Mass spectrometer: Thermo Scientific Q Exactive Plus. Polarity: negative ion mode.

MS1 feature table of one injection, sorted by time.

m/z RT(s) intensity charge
245.1511 295 1.1e5 1
357.0622 297 1.5e5 1
443.1928 297 9.4e4 1
325.0076 297 3.4e5 1
241.1086 297 1.5e5 1
303.0627 299 3.8e5 1
336.1206 300 1.4e5 1
384.2145 300 1.0e5 1
112.9858 300 6.2e5 -
293.1010 301 3.1e5 1
225.0773 301 2.3e5 1
335.0890 302 3.2e5 1
261.0078 302 1.1e6 1
413.2047 303 2.1e5 1
138.0563 306 3.1e5 1
286.0574 306 2.6e5 1
145.0509 306 1.5e5 -
269.0672 306 1.4e5 1
203.0929 306 1.2e5 1
123.0453 306 3.2e5 1
409.1508 308 1.1e6 1
112.9857 308 6.2e5 -
93.0347 308 4.8e5 1
153.0196 308 4.0e5 -
161.0822 308 3.7e5 -
263.1406 308 1.0e5 1
196.0619 308 9.7e4 1
282.0988 308 9.3e4 1
220.0654 309 2.1e5 1
284.1257 309 4.7e5 1
293.1149 310 7.8e5 1
153.0196 310 7.4e5 1
245.0129 310 4.5e5 1
305.0785 310 2.5e5 1
241.1086 310 1.6e5 1
235.0828 310 1.2e5 -
252.0882 311 3.5e5 1
302.1074 311 9.9e4 1
433.1146 312 2.7e5 1
355.1041 312 1.2e5 -
335.0890 313 5.7e5 1
303.0186 313 4.0e5 1
285.1351 313 1.2e5 1
359.0780 314 2.0e5 1
258.0447 314 1.5e5 1
309.1197 314 1.9e5 1
369.0291 315 2.5e5 1
362.1286 315 1.9e5 1
183.0302 316 4.5e5 1
245.0936 316 1.7e5 -
287.1253 317 9.9e4 1
259.0729 317 1.9e5 1
195.0302 317 1.2e5 1
172.0983 317 1.2e5 1
243.1718 318 3.0e5 1
305.0785 320 2.5e5 1
358.1989 320 1.8e5 1
275.0237 320 1.1e5 -
419.0661 320 9.5e4 -
269.0421 320 6.2e5 1
285.0443 320 3.1e5 1
349.0935 320 3.0e5 1
120.9966 320 1.2e5 -
267.0992 321 1.9e5 1
284.1621 321 1.4e5 1
162.0564 321 1.3e5 -
517.1360 321 9.4e4 1
305.0681 321 3.0e5 1
260.1045 321 1.6e5 1
567.2779 322 1.6e5 1
353.0885 322 9.7e4 1
239.9977 324 8.9e5 1
188.0932 324 4.9e5 1
179.0354 325 6.1e5 1
165.0196 325 8.6e5 -
293.1512 325 1.6e5 1
377.1247 325 1.4e5 1
215.0830 326 1.5e5 -
316.1041 326 1.1e5 1
253.1085 326 2.1e5 1
554.2833 326 2.0e5 1
330.2038 326 1.3e5 1
363.1091 327 2.5e5 1
137.0609 327 2.4e5 1
227.0565 327 2.1e5 1
249.0384 327 1.4e5 1
328.1518 327 9.6e4 -
286.1776 327 4.1e5 1
244.0466 327 1.8e5 1
135.0453 327 1.2e5 -
201.0772 328 3.8e5 1
472.2417 328 2.5e5 1
233.1034 328 1.2e5 1
220.0618 328 1.2e5 -
151.0402 328 5.9e5 1
234.0809 328 3.5e5 1
261.0885 328 2.1e5 1
358.1989 328 1.2e5 1
150.0562 328 1.1e5 -
293.1247 329 4.2e5 1
107.0503 329 1.7e5 -
219.0279 329 1.4e5 -
372.0763 329 1.1e5 1
371.0988 330 2.6e5 1
447.0607 330 1.2e5 1
209.0459 330 1.0e5 1
342.1310 331 1.7e5 1
315.0838 331 1.1e5 1
181.0145 331 1.0e5 -
252.0881 331 3.9e5 1
468.2204 331 3.6e5 1
167.0352 331 2.1e5 1
223.0615 331 9.6e4 -
131.0715 332 2.5e5 1
344.1830 332 5.1e5 1
304.1228 332 1.2e5 -
315.0549 333 2.5e5 1
343.1990 333 2.4e5 1
246.0986 333 1.4e5 1
332.1257 333 1.0e5 -
259.0728 333 2.8e5 1
159.0665 336 9.2e5 1
243.1717 336 3.9e5 1
331.1313 336 4.4e5 1
297.1347 336 2.4e5 -
267.1294 337 2.2e5 -
316.1881 337 1.1e5 1
358.1988 338 1.3e5 1
352.0678 338 1.3e5 1
203.0928 339 3.5e5 1
263.1040 339 6.0e5 1
202.1088 339 1.8e5 1
223.1091 339 1.4e5 -
243.1241 339 9.7e4 1
261.1248 339 7.0e5 1
211.0251 340 2.6e5 1
177.0196 340 4.6e5 1
233.0070 341 2.2e5 1
249.9973 341 1.5e5 1
301.0391 341 1.3e5 1
391.1376 342 2.6e5 1
286.1776 342 2.2e5 1
353.1457 343 1.4e5 -
201.1136 344 1.3e5 1
253.0722 344 9.5e4 1
327.1454 346 1.8e5 1
281.1399 346 1.7e5 1
259.1192 346 1.0e5 1
561.2322 346 1.7e5 1
242.0134 347 2.3e5 1
367.1040 347 6.5e5 1
344.1832 348 6.1e5 1
353.0883 349 6.1e5 1
264.0916 349 1.1e5 -
363.1203 350 2.9e5 1
332.1257 351 1.1e5 -
342.0655 351 3.4e5 1
377.1248 351 1.5e5 1
325.0729 351 1.0e5 -
373.0602 351 9.3e4 -
261.0885 352 3.3e5 1
153.0195 352 2.9e5 1
227.1293 352 1.4e5 1
350.1283 352 1.3e5 -
225.0408 352 1.0e5 -
273.0079 353 1.2e5 1
137.0246 354 4.6e5 1
327.1090 354 2.3e5 1
209.0459 354 7.3e5 1
504.1783 354 1.5e5 1
207.0666 354 1.3e5 1
376.1531 355 1.3e5 1
421.1371 355 6.5e5 1
341.0678 355 3.6e5 1
438.1272 355 2.2e5 1
375.1316 355 1.5e5 1
255.0890 355 9.9e4 1
163.0438 356 9.4e4 -
239.0600 357 1.1e5 -
405.2069 357 1.4e5 1
247.5445 357 1.3e5 2
397.1720 357 1.4e5 -
301.1773 358 3.1e5 1
383.2074 358 2.7e5 1
323.1252 358 3.0e5 1
431.1926 359 2.3e5 1
107.0503 359 1.0e5 -
448.1828 359 1.0e5 1
220.0617 360 3.6e5 1
331.1766 360 2.8e5 1
333.1347 360 2.5e5 1
197.0458 360 1.6e5 1
507.1148 360 1.4e5 1
232.0596 360 1.0e5 2
229.0985 360 9.6e5 1
348.1667 360 7.7e5 1
215.0928 360 2.7e5 1
417.2497 360 1.2e5 1
353.1586 360 9.4e4 -
479.1199 361 5.0e5 1
461.1093 361 3.9e5 -
175.0978 361 1.4e5 -
542.1157 361 1.4e5 1
524.1051 361 1.4e5 1
243.1716 361 3.6e5 1
267.0877 361 2.1e5 1
254.1037 362 1.9e5 1
203.0022 362 1.6e5 -
533.1305 363 2.7e5 1
343.0826 363 1.4e5 1
462.1127 363 9.7e4 -
287.1039 364 2.0e5 1
112.9857 364 7.2e5 -
246.0986 364 1.7e5 1
160.0405 365 5.7e5 1
381.1921 365 2.7e5 1
397.1718 366 1.5e5 1
405.2067 366 1.4e5 1
278.1070 366 1.5e5 1
486.2572 366 1.1e5 1
563.1407 367 2.8e5 1
241.1195 367 2.1e5 1
281.1396 367 9.6e5 1
121.0295 368 7.6e5 1
250.0723 368 2.3e5 1
487.1247 368 1.3e5 1
269.1034 369 2.9e5 1
217.1083 369 1.3e5 -
519.2659 369 9.4e4 -
203.0927 370 7.6e5 1
209.0821 370 4.6e5 1
473.2243 371 1.3e5 1
383.0444 371 1.1e5 1
367.2127 372 4.6e5 1
300.1355 372 7.3e5 -
112.9856 372 7.2e5 -
246.0985 372 1.2e5 1
227.1291 373 3.6e5 1
299.1501 373 2.1e5 1
362.1458 373 1.5e5 1
345.1344 373 9.4e4 -
222.0232 373 1.0e6 1
221.0457 373 3.3e5 1
273.0883 373 2.0e5 1
262.1120 373 1.2e5 -
393.1557 374 3.1e5 1
230.9963 374 1.6e5 -
301.1390 374 1.5e5 -
413.0549 374 1.1e5 1
281.0668 374 9.7e4 -
85.0659 375 5.6e5 1
199.0589 375 4.6e5 1
285.1322 375 2.7e5 1
216.0491 375 2.3e5 1
263.1502 375 2.2e5 1
350.1644 375 1.5e5 1
163.0402 375 1.5e5 -
432.2141 375 1.1e5 1
316.0615 375 1.1e5 -
113.0608 375 1.0e5 -
275.9939 375 9.9e4 -
192.0668 375 2.7e5 1
357.2146 375 1.6e5 1
363.1091 375 1.2e5 1
220.0076 376 1.7e5 1
172.0981 376 1.9e5 1
181.0508 376 1.8e5 1
201.1135 377 1.0e5 -
209.0822 379 5.3e5 1
230.1037 379 1.6e5 1
441.1983 379 1.3e5 1
321.1460 379 2.0e5 1
377.1359 380 4.9e5 1
293.1070 380 1.5e5 1
563.1412 380 4.4e5 1
344.1290 380 1.1e5 -
323.1353 381 1.2e5 1
300.1933 381 1.2e5 1
146.9661 381 3.5e5 -
199.0979 382 1.2e5 1
301.1086 383 1.0e5 1
146.0613 383 1.3e5 1
230.1400 384 3.5e5 1
366.1197 385 1.3e5 1
164.0719 385 1.0e5 1
439.1072 386 1.1e5 1
563.2924 387 9.4e4 1
427.2338 388 2.0e5 1
252.0340 388 2.1e5 1
333.1347 388 1.1e5 1
249.0805 389 2.7e5 1
517.2505 389 2.1e5 1
357.2147 390 1.7e5 -
327.0876 390 1.5e5 1
656.2577 390 1.1e5 1
358.1987 390 2.4e5 1
230.1036 390 1.5e5 1
112.9857 391 7.5e5 -
238.0836 391 1.3e5 -
201.1135 392 1.7e5 1
239.0928 392 5.9e5 1
172.0982 392 4.6e5 1
324.1304 392 3.0e5 1
363.1122 393 2.1e5 1
330.2038 394 1.3e5 1
215.0928 394 1.2e5 1
278.1435 395 1.4e5 1
381.1921 395 8.9e5 1
264.0880 395 1.4e5 1
300.1931 396 1.9e5 1
430.0993 397 3.3e5 1
375.1087 397 3.0e5 1
359.0775 397 1.8e5 1
549.1617 397 1.5e5 1
435.0910 397 9.7e4 1
247.1189 397 9.6e5 1
698.3368 397 4.3e5 1
347.1502 397 2.0e5 1
485.2243 397 1.3e5 1
271.0648 398 3.0e5 1
253.1084 398 1.5e5 -
382.0894 398 1.1e5 1
289.0833 398 3.4e5 1
146.9661 400 3.6e5 -
153.0195 401 4.4e5 1
486.2571 401 9.7e4 1
244.1193 401 1.2e5 1
285.1711 401 1.0e6 1
358.1988 401 2.0e5 1
479.1199 402 4.1e5 1
332.1620 402 2.0e5 1
277.1561 402 2.7e5 1
357.2148 402 1.1e5 1
247.1554 403 2.6e5 1
175.0978 403 2.1e5 1
457.1654 404 1.7e5 1
241.1085 404 1.3e5 1
112.9857 404 7.4e5 -
327.0878 404 1.2e5 1
165.0558 405 2.7e5 -
371.2191 405 1.3e5 1
349.0932 405 6.5e5 1
561.2767 405 2.7e5 1
547.2974 405 9.9e4 1
203.1292 405 9.4e4 1
209.0822 406 7.4e5 1
161.0457 406 1.3e5 -
412.0889 406 1.1e5 -
221.0856 407 1.7e5 1
215.0928 407 1.2e5 1
217.1084 408 4.3e5 1
162.0562 408 3.0e5 1
585.3258 408 1.4e5 1
230.1036 408 1.3e5 1
299.1139 408 9.5e4 1
206.0825 408 9.4e4 1
163.0402 409 2.3e5 1
300.1930 411 4.6e5 1
297.0981 412 1.3e5 1
252.0338 413 5.5e5 1
202.1087 413 4.2e5 1
367.1511 413 2.4e5 1
227.1291 413 1.7e5 1
384.1414 414 3.1e5 1
259.1453 414 2.1e5 1
529.2503 414 1.3e5 1
280.1193 414 1.1e5 1
184.0980 414 2.2e5 -
277.1559 414 1.8e5 1
327.0876 414 9.9e4 1
269.1396 415 1.8e5 1
333.0982 415 1.1e5 1
491.1770 416 2.8e5 1
167.0349 416 2.0e5 1
320.1537 416 1.4e5 -
230.1034 416 1.1e5 -
249.0804 416 1.0e5 -
247.1188 416 2.4e5 1
487.2086 416 1.3e5 -
201.1133 417 5.2e5 1
358.1984 417 2.5e5 1
165.0469 417 1.9e5 -
303.6068 417 1.2e5 2
509.1300 419 4.1e5 1
463.1244 419 1.2e5 1
526.1203 419 1.0e5 1
195.0663 419 8.2e5 1
443.1744 419 3.8e5 1
303.0986 419 1.9e5 1
112.9856 420 8.8e5 -
591.3233 420 3.1e5 1
187.8610 420 1.6e5 -
214.8802 420 1.5e5 -
189.8580 420 1.1e5 -
608.3134 420 1.5e5 1
605.3026 421 4.4e5 1
431.0982 421 2.9e5 1
792.2679 421 2.1e5 1
237.0404 421 1.6e5 -
264.9805 421 1.5e5 -
